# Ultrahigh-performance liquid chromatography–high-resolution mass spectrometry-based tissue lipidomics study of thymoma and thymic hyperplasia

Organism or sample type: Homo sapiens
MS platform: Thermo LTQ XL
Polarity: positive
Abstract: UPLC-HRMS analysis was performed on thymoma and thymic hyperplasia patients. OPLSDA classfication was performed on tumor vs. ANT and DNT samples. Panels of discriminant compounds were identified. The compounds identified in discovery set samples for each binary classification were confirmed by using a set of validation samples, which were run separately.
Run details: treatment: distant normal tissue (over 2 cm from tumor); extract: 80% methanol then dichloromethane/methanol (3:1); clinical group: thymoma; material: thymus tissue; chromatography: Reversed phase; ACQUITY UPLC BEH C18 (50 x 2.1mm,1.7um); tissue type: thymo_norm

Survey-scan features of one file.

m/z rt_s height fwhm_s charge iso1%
758.175 400 1.4e4 17 - -
759.287 400 1.3e4 8 2 139
1197.328 400 1.1e4 13 - -
618.296 400 9.2e3 8 - -
315.459 400 8.8e3 8 - -
761.022 400 8.4e3 19 - -
764.317 400 6.9e3 7 - -
758.282 401 2.0e4 20 2 141
758.892 401 1.8e4 7 3 72
758.862 401 1.5e4 21 2 89
758.207 401 1.4e4 10 - -
758.030 401 9.1e3 10 3 215
758.012 401 8.3e3 8 - -
760.802 401 7.8e3 12 2 105
781.553 402 7.2e4 21 - -
189.645 402 5.9e4 23 2 19
758.354 402 3.2e4 17 3 190
759.693 402 3.0e4 18 1 50
200.146 402 2.9e4 16 - -
189.896 402 2.6e4 27 - -
800.580 402 1.8e4 36 - -
758.840 402 1.8e4 18 1 71
758.262 402 1.7e4 15 - -
875.540 402 1.5e4 18 - -
759.093 402 1.5e4 12 3 136
966.065 402 1.4e4 17 - -
759.752 402 1.4e4 15 1 73
758.919 402 1.4e4 7 3 91
817.592 402 1.3e4 15 - -
758.222 402 1.2e4 7 - -
1149.342 402 1.2e4 13 - -
198.195 402 1.2e4 13 - -
198.358 402 1.1e4 11 - -
758.043 402 1.1e4 12 - -
758.165 402 1.1e4 16 - -
618.284 402 1.0e4 17 - -
241.519 402 9.7e3 17 - -
791.050 402 9.3e3 8 - -
758.144 402 9.3e3 6 - -
798.531 402 7.9e3 9 - -
793.100 402 7.0e3 24 - -
168.684 402 6.5e3 8 - -
700.572 403 4.7e4 17 1 38
759.458 403 2.4e4 15 3 72
759.731 403 1.9e4 18 - -
273.494 403 1.7e4 18 - -
168.573 403 1.6e4 17 - -
759.083 403 1.3e4 9 - -
758.991 403 1.3e4 19 - -
758.182 403 1.2e4 6 - -
826.542 403 1.1e4 17 - -
764.676 403 1.0e4 25 - -
198.276 404 4.5e4 15 - -
770.061 404 2.2e4 19 - -
758.824 404 2.1e4 16 1 60
759.010 404 1.4e4 10 3 86
758.209 404 1.3e4 16 - -
758.120 404 1.2e4 12 - -
758.155 404 1.1e4 22 - -
756.555 404 1.1e4 22 - -
761.187 404 7.2e3 13 - -
752.893 404 7.1e3 17 - -
283.645 404 6.3e3 12 - -
283.839 404 6.1e3 16 - -
758.484 404 6.2e4 18 1 56
820.583 404 3.0e4 19 1 55
778.043 404 2.5e4 12 2 62
758.876 404 2.1e4 21 1 49
762.594 404 1.7e4 10 - -
398.761 404 1.6e4 21 - -
758.097 404 9.2e3 10 - -
200.142 404 8.2e3 15 - -
760.054 404 7.4e3 6 - -
817.615 404 7.1e3 7 - -
767.574 404 6.5e3 4 - -
758.689 405 5.2e4 19 1 36
784.547 405 4.3e4 4 - -
760.555 405 3.8e4 13 - -
758.775 405 2.1e4 18 2 53
759.061 405 1.7e4 11 - -
1142.911 405 1.3e4 21 - -
192.856 405 9.7e3 19 - -
761.307 405 7.9e3 6 - -
758.731 406 3.6e4 17 1 51
725.532 406 3.0e4 22 - -
759.656 406 3.0e4 21 1 33
690.507 406 2.5e4 21 - -
758.977 406 1.6e4 7 - -
759.807 406 1.3e4 21 - -
758.192 406 1.3e4 15 - -
758.951 406 1.2e4 21 - -
1197.842 406 1.2e4 4 - -
758.080 406 1.0e4 10 - -
223.148 406 8.4e3 34 - -
847.544 406 8.3e3 7 - -
757.954 406 7.9e3 4 - -
852.557 406 7.5e3 11 - -
860.613 406 7.1e3 8 - -
722.559 406 7.0e3 9 - -
198.279 407 4.5e4 14 - -
759.480 407 3.0e4 25 1 36
874.536 407 2.9e4 19 - -
758.957 407 1.7e4 13 - -
196.149 407 1.6e4 39 - -
399.263 407 1.3e4 12 - -
758.135 407 1.3e4 16 - -
758.929 407 1.2e4 12 3 90
760.396 407 1.1e4 10 2 82
761.265 407 8.9e3 9 - -
524.624 407 7.6e3 17 - -
784.555 408 5.2e4 10 - -
796.523 408 4.6e4 23 - -
758.412 408 3.6e4 20 3 76
200.148 408 3.0e4 8 - -
758.810 408 2.4e4 9 1 52
759.413 408 1.8e4 19 2 49
1148.839 408 1.6e4 15 - -
758.966 408 1.4e4 14 - -
759.769 408 1.2e4 12 1 51
759.198 408 1.2e4 12 - -
759.069 408 1.1e4 9 - -
808.552 408 1.1e4 4 - -
760.790 408 9.5e3 12 - -
283.548 408 7.2e3 13 - -
758.704 409 3.6e4 20 - -
758.332 409 2.9e4 13 1 45
758.394 409 2.8e4 18 3 119
758.740 409 2.7e4 15 1 68
758.271 409 1.8e4 19 - -
758.924 409 1.7e4 16 - -
758.219 409 1.3e4 6 - -
759.224 409 1.1e4 18 - -
198.360 409 1.1e4 12 - -
759.147 409 1.0e4 12 - -
218.139 409 7.8e3 13 - -
793.107 409 7.3e3 13 - -
1142.302 409 6.3e3 27 - -
1148.340 409 6.2e3 10 - -
758.496 410 6.5e4 12 1 40
842.520 410 2.0e4 22 1 55
759.641 411 4.1e4 14 - -
759.665 411 2.8e4 20 - -
758.383 411 2.8e4 21 3 122
758.293 411 2.1e4 9 - -
758.242 411 1.4e4 23 - -
759.773 411 1.3e4 12 - -
758.109 411 1.2e4 17 - -
759.792 411 1.2e4 26 - -
760.855 411 9.7e3 7 - -
758.142 411 8.0e3 7 - -
760.985 411 7.9e3 5 - -
798.529 411 7.7e3 7 - -
770.568 411 7.4e3 24 - -
283.450 411 6.1e3 21 - -
854.573 412 4.1e4 12 1 52
760.533 412 1.7e4 7 - -
758.897 412 1.5e4 8 - -
758.253 412 1.3e4 22 1 38
691.510 412 1.3e4 16 - -
198.198 412 8.6e3 13 - -
759.209 412 7.7e3 12 - -
742.530 413 5.4e4 18 1 20
758.829 413 1.8e4 13 - -
784.665 413 1.3e4 7 - -
759.704 413 1.3e4 13 - -
130.159 413 1.1e4 16 - -
760.632 413 1.1e4 9 - -
839.548 413 8.8e3 8 - -
196.399 413 8.4e3 39 - -
781.622 413 6.6e3 13 - -
784.554 413 5.8e4 15 - -
708.600 413 2.6e4 17 - -
705.568 413 2.1e4 8 - -
732.573 413 1.2e4 12 - -
704.595 413 1.1e4 19 - -
1197.818 413 1.0e4 6 - -
768.591 413 9.3e3 12 - -
244.191 413 8.8e3 20 - -
315.453 413 8.7e3 15 - -
740.545 413 8.5e3 13 - -
761.072 413 6.0e3 7 - -
784.610 414 6.8e4 25 1 44
784.621 414 6.1e4 15 1 49
785.546 414 2.3e4 9 - -
705.617 414 2.0e4 19 - -
784.648 414 1.9e4 21 - -
705.558 414 1.6e4 6 - -
904.555 414 1.5e4 14 - -
932.620 414 1.3e4 20 - -
808.608 414 1.2e4 6 - -
784.658 415 2.2e4 9 - -
759.681 415 1.9e4 8 - -
784.517 415 1.9e4 11 - -
758.322 415 1.6e4 10 - -
784.505 415 1.6e4 9 - -
760.521 415 9.8e3 14 - -
758.936 415 7.0e3 12 - -
632.524 416 3.4e4 27 - -
820.609 416 1.3e4 16 - -
930.605 416 1.1e4 20 - -
760.800 416 6.4e3 7 - -
627.534 417 2.5e4 10 - -
788.595 417 1.6e4 16 - -
909.545 417 1.2e4 23 1 76
744.554 417 1.2e4 12 - -
784.701 417 1.1e4 8 - -
176.400 417 6.4e3 5 - -
784.465 418 1.0e4 7 - -
205.075 418 6.5e3 7 - -
758.486 419 3.0e4 5 - -
887.561 419 2.5e4 7 - -
785.514 419 7.4e3 9 - -
267.983 419 6.4e3 5 - -
784.445 419 6.1e3 8 - -
524.503 420 3.0e4 20 - -
904.641 420 1.2e4 15 - -
957.527 420 1.0e4 24 - -
758.838 420 9.1e3 5 - -
727.573 420 8.5e3 16 - -
758.281 420 7.5e3 8 - -
690.543 421 5.4e4 23 1 46
759.529 421 2.6e4 8 - -
1141.907 421 1.3e4 34 1 84
758.366 421 1.2e4 10 - -
785.667 421 8.9e3 10 - -
315.444 421 7.8e3 5 - -
759.871 421 7.3e3 9 - -
875.540 421 7.1e3 8 - -
888.568 422 1.3e4 21 - -
860.614 422 1.2e4 18 - -
759.483 422 1.2e4 12 - -
627.499 422 6.4e3 13 - -
283.839 422 6.0e3 26 - -
705.562 423 1.6e4 11 - -
808.612 423 1.2e4 8 - -
861.619 423 1.2e4 15 - -
808.549 423 1.1e4 16 - -
758.860 423 9.2e3 6 - -
703.557 423 8.6e3 6 - -
759.703 423 8.5e3 9 - -
703.545 423 8.0e3 16 - -
198.284 424 2.7e4 5 - -
759.617 425 3.1e4 12 1 26
633.527 425 1.3e4 23 - -
788.554 425 1.1e4 9 - -
748.497 425 7.2e3 15 - -
758.633 426 4.8e4 5 - -
784.529 426 2.6e4 11 - -
887.565 426 2.5e4 9 - -
766.622 426 1.3e4 5 - -
766.628 426 1.0e4 17 - -
189.097 426 8.2e3 39 - -
618.244 426 7.8e3 13 - -
832.582 426 7.6e3 15 - -
766.599 427 2.7e4 8 - -
784.686 427 1.3e4 15 - -
785.646 427 1.2e4 20 - -
784.673 427 1.0e4 27 - -
718.568 427 9.6e3 5 - -
104.070 427 7.1e3 17 - -
784.718 427 7.0e3 21 - -
525.506 428 1.2e4 17 - -
904.628 429 1.2e4 10 1 60
758.409 429 9.1e3 6 - -
332.331 429 6.9e3 35 - -
758.609 430 6.3e4 10 - -
198.277 430 2.9e4 5 - -
200.149 430 2.2e4 20 - -
384.336 430 1.3e4 11 - -
384.361 430 1.0e4 14 - -
315.433 430 7.1e3 13 - -
903.578 430 6.7e3 6 - -
770.509 430 6.4e3 21 - -
144.102 430 6.2e3 6 - -
722.560 431 4.8e4 18 - -
200.148 431 2.2e4 17 - -
784.516 431 2.2e4 11 1 51
764.534 431 1.2e4 12 - -
784.686 431 1.2e4 11 - -
795.598 431 1.1e4 11 - -
766.506 431 9.3e3 16 - -
768.556 431 9.1e3 5 - -
238.095 431 7.9e3 16 - -
720.594 431 7.7e3 18 - -
888.566 431 7.5e3 18 - -
852.559 431 7.0e3 11 - -
137.045 431 6.6e3 16 - -
114.091 431 6.2e3 55 - -
1167.922 431 6.2e3 10 - -
749.617 431 6.1e3 16 - -
822.538 432 1.0e4 38 1 34
767.614 432 9.4e3 19 - -
719.531 432 9.1e3 19 - -
785.639 432 9.1e3 5 - -
756.556 432 7.2e3 13 - -
905.620 433 1.4e4 4 - -
575.476 433 6.9e3 17 - -
881.593 434 7.2e4 16 1 24
815.550 434 1.1e4 9 - -
120.044 434 8.6e3 6 - -
769.582 435 4.1e4 16 - -
766.605 435 2.2e4 16 1 49
785.542 435 1.1e4 8 - -
187.126 435 1.1e4 74 - -
759.532 435 8.8e3 6 - -
780.633 435 8.0e3 41 - -
703.599 435 7.3e3 12 - -
784.436 435 6.4e3 15 - -
198.282 436 2.4e4 6 - -
693.562 436 1.7e4 19 - -
811.623 436 1.4e4 15 - -
723.563 436 7.9e3 16 - -
785.661 437 8.5e3 11 - -
766.645 437 7.4e3 9 - -
683.544 437 6.2e3 17 - -
814.548 438 5.4e4 22 - -
763.530 438 4.4e4 27 - -
748.575 438 3.0e4 23 1 21
784.466 438 7.8e3 8 - -
200.152 439 1.4e4 6 - -
429.342 439 8.8e3 6 - -
265.008 439 6.6e3 27 - -
784.553 440 3.8e4 9 1 50
784.626 440 2.6e4 9 - -
784.492 440 1.1e4 9 - -
330.337 440 9.1e3 29 - -
745.547 440 6.4e3 29 - -
692.559 441 3.5e4 20 - -
198.276 441 2.1e4 5 - -
759.549 441 1.4e4 6 - -
494.565 441 8.2e3 19 - -
834.523 441 7.5e3 20 - -
785.516 441 7.1e3 6 - -
784.690 441 6.6e3 6 - -
839.561 442 4.4e4 26 1 31
228.196 442 2.2e4 52 - -
806.581 442 1.3e4 9 - -
438.466 442 9.8e3 32 - -
638.215 442 8.8e3 12 - -
792.565 442 8.5e3 17 - -
443.394 442 7.4e3 38 - -
218.139 442 6.8e3 27 - -
429.420 442 6.7e3 18 - -
804.590 442 6.0e3 20 - -
822.599 443 1.9e4 26 1 51
103.122 443 1.6e4 13 - -
358.368 443 1.5e4 44 - -
457.435 443 8.5e3 32 - -
227.164 443 6.3e3 26 - -
422.302 443 2.7e4 61 - -
125.986 443 2.3e4 19 - -
111.091 443 1.7e4 35 - -
614.176 443 1.1e4 22 - -
614.187 443 9.5e3 9 - -
800.557 443 9.1e3 11 - -
274.274 444 2.3e4 51 - -
384.336 444 1.6e4 14 - -
682.540 444 1.2e4 20 - -
125.107 444 1.2e4 19 - -
412.378 444 1.2e4 78 - -
116.143 445 2.3e4 56 - -
767.685 445 1.7e4 35 1 60
760.595 445 9.7e3 4 - -
675.676 445 7.7e3 39 - -
798.589 446 3.1e4 19 - -
198.279 446 2.1e4 9 - -
184.073 446 1.1e4 16 - -
744.605 446 1.1e4 15 - -
734.566 446 9.0e3 6 - -
556.492 446 8.5e3 24 - -
557.496 446 7.3e3 17 - -
810.628 446 7.1e3 17 - -
572.441 446 6.6e3 27 - -
280.264 446 6.2e3 40 - -
200.145 447 1.6e4 10 - -
568.565 447 7.8e3 19 - -
139.123 447 6.4e3 40 - -
792.608 448 1.4e4 7 - -
612.194 448 1.0e4 7 - -
746.589 448 7.1e3 6 - -
104.107 448 6.7e3 39 - -
601.505 448 6.3e3 16 - -
198.277 449 1.8e4 6 - -
886.630 450 2.1e4 19 1 55
758.502 450 7.2e3 9 - -
797.609 451 2.0e4 19 - -
765.560 451 1.2e4 20 - -
427.389 451 9.2e3 25 - -
743.601 452 3.0e4 24 - -
784.561 452 2.5e4 8 - -
758.547 452 2.1e4 12 - -
384.338 452 2.0e4 8 - -
743.613 452 1.9e4 16 - -
814.561 452 1.6e4 18 - -
758.607 452 1.6e4 11 - -
431.411 452 1.4e4 23 - -
810.523 452 1.1e4 14 1 48
794.640 452 1.0e4 22 - -
744.558 452 8.6e3 7 - -
780.530 452 7.9e3 24 - -
